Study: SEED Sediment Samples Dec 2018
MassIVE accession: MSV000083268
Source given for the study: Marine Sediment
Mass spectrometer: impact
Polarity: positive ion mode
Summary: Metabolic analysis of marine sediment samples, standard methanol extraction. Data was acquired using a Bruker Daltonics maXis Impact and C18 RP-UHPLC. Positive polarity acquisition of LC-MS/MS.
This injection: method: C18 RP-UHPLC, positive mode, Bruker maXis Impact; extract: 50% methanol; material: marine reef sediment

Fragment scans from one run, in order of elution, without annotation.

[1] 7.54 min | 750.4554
short (0-10%): [200.948 216.920]
medium (10-30%): [90.978 158.965 226.956]
tall (30-100%): [750.453]

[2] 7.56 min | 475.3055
short (0-10%): [133.085 200.952]
tall (30-100%): [475.304]

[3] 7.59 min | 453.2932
short (0-10%): [453.235 453.359]
tall (30-100%): [453.294 453.793]

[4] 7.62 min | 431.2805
short (0-10%): [311.294 429.269]
medium (10-30%): [90.977 158.964]
tall (30-100%): [431.279]

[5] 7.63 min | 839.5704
short (0-10%): [158.963 200.952 226.951]
tall (30-100%): [839.569]

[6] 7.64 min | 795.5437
short (0-10%): [200.950]
tall (30-100%): [795.544]

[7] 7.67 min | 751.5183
tall (30-100%): [751.518]

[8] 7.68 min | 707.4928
tall (30-100%): [707.492]

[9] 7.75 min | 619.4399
short (0-10%): [331.953 393.971 413.978 415.973 455.988 475.995 477.990 558.016]
medium (10-30%): [540.006]
tall (30-100%): [619.439]

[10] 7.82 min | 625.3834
short (0-10%): [393.969 455.988 475.994 477.990 558.018]
medium (10-30%): [540.005 623.032]
tall (30-100%): [622.029]

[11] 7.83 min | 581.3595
short (0-10%): [200.951]
tall (30-100%): [581.359]

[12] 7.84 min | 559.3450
short (0-10%): [128.953 226.951 307.264]
tall (30-100%): [559.344]
